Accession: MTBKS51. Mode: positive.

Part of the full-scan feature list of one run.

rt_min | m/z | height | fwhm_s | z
16.20 | 392.294 | 4.3e1 | 4 | -
16.20 | 745.580 | 4.2e1 | 7 | -
16.21 | 391.286 | 9.5e1 | 9 | -
16.21 | 644.487 | 8.4e1 | 11 | -
16.21 | 462.385 | 7.3e1 | 14 | -
16.21 | 291.249 | 5.8e1 | 5 | -
16.21 | 732.559 | 4.2e1 | 4 | -
16.22 | 604.557 | 1.5e2 | 4 | -
16.22 | 513.414 | 1.3e2 | 7 | -
16.22 | 588.529 | 1.2e2 | 5 | -
16.22 | 439.378 | 1.1e2 | 16 | -
16.22 | 363.270 | 6.3e1 | 5 | -
16.22 | 217.102 | 5.9e1 | 39 | -
16.22 | 349.277 | 4.7e1 | 6 | -
16.22 | 704.541 | 4.5e1 | 6 | -
16.22 | 319.293 | 4.3e1 | 5 | -
16.22 | 688.666 | 4.0e1 | 5 | -
16.22 | 322.292 | 3.9e1 | 5 | -
16.22 | 358.259 | 3.6e1 | 8 | -
16.22 | 694.709 | 3.1e1 | 5 | -
16.23 | 617.507 | 1.5e2 | 17 | -
16.23 | 556.445 | 1.5e2 | 5 | -
16.23 | 541.437 | 1.5e2 | 15 | -
16.23 | 527.423 | 1.4e2 | 25 | -
16.23 | 618.573 | 1.3e2 | 7 | -
16.23 | 585.480 | 1.2e2 | 23 | -
16.23 | 656.548 | 1.1e2 | 3 | -
16.23 | 583.483 | 1.1e2 | 9 | -
16.23 | 457.344 | 9.0e1 | 6 | -
16.23 | 654.549 | 8.6e1 | 6 | -
16.23 | 650.642 | 8.4e1 | 6 | -
16.23 | 685.556 | 7.5e1 | 12 | -
16.23 | 385.284 | 5.6e1 | 3 | -
16.23 | 751.515 | 5.6e1 | 4 | -
16.23 | 710.587 | 5.3e1 | 4 | -
16.23 | 672.632 | 5.1e1 | 4 | -
16.23 | 413.277 | 4.9e1 | 3 | -
16.23 | 804.599 | 3.5e1 | 6 | -
16.24 | 493.430 | 1.5e2 | 10 | -
16.24 | 555.451 | 1.3e2 | 8 | -
16.24 | 421.341 | 1.2e2 | 76 | -
16.24 | 596.594 | 8.9e1 | 15 | -
16.24 | 676.644 | 7.7e1 | 8 | -
16.24 | 429.308 | 7.2e1 | 3 | -
16.24 | 678.658 | 6.5e1 | 5 | -
16.24 | 758.583 | 5.1e1 | 7 | -
16.24 | 727.619 | 3.9e1 | 5 | -
16.24 | 640.549 | 8.5e1 | 11 | -
16.24 | 394.335 | 7.8e1 | 27 | -
16.24 | 434.352 | 7.0e1 | 27 | -
16.24 | 660.496 | 6.3e1 | 4 | -
16.24 | 674.631 | 6.1e1 | 13 | -
16.24 | 630.464 | 6.0e1 | 6 | -
16.24 | 413.370 | 4.9e1 | 6 | -
16.24 | 141.979 | 4.3e1 | 6 | -
16.24 | 284.289 | 3.5e1 | 6 | -
16.25 | 366.310 | 1.2e2 | 7 | -
16.25 | 560.499 | 1.2e2 | 4 | -
16.25 | 642.551 | 1.1e2 | 4 | -
16.25 | 457.350 | 9.3e1 | 9 | -
16.25 | 690.678 | 5.4e1 | 5 | -
16.25 | 351.264 | 5.3e1 | 16 | -
16.25 | 744.560 | 4.6e1 | 4 | -
16.26 | 618.563 | 1.4e2 | 9 | -
16.26 | 144.981 | 1.4e2 | 88 | -
16.26 | 453.397 | 1.4e2 | 4 | -
16.26 | 587.483 | 1.4e2 | 5 | -
16.26 | 599.494 | 1.3e2 | 10 | -
16.26 | 367.298 | 8.8e1 | 12 | -
16.26 | 554.433 | 8.4e1 | 5 | -
16.26 | 698.602 | 7.5e1 | 4 | -
16.26 | 486.382 | 7.3e1 | 8 | -
16.26 | 701.580 | 7.0e1 | 3 | -
16.26 | 392.303 | 6.1e1 | 4 | -
16.26 | 774.578 | 3.9e1 | 4 | -
16.27 | 509.458 | 1.5e2 | 8 | -
16.27 | 615.488 | 1.4e2 | 4 | -
16.27 | 602.542 | 1.1e2 | 6 | -
16.27 | 539.521 | 7.9e1 | 11 | -
16.27 | 644.596 | 7.4e1 | 10 | -
16.27 | 498.484 | 7.2e1 | 5 | -
16.27 | 512.507 | 6.8e1 | 3 | -
16.27 | 393.309 | 6.6e1 | 31 | -
16.27 | 341.273 | 4.6e1 | 8 | -
16.28 | 512.401 | 1.4e2 | 31 | -
16.28 | 559.466 | 1.4e2 | 3 | -
16.28 | 565.517 | 1.2e2 | 6 | -
16.28 | 546.473 | 1.2e2 | 12 | -
16.28 | 396.332 | 1.2e2 | 4 | -
16.28 | 478.407 | 1.1e2 | 4 | -
16.28 | 662.635 | 7.7e1 | 3 | -
16.28 | 375.268 | 4.8e1 | 3 | -
16.29 | 612.519 | 1.3e2 | 13 | -
16.29 | 419.320 | 7.0e1 | 3 | -
16.29 | 354.286 | 6.3e1 | 7 | -
16.29 | 692.686 | 4.5e1 | 3 | -
16.29 | 444.334 | 4.0e1 | 5 | -
16.29 | 785.629 | 3.6e1 | 4 | -
16.29 | 634.603 | 1.2e2 | 13 | -
16.29 | 584.491 | 1.2e2 | 9 | -
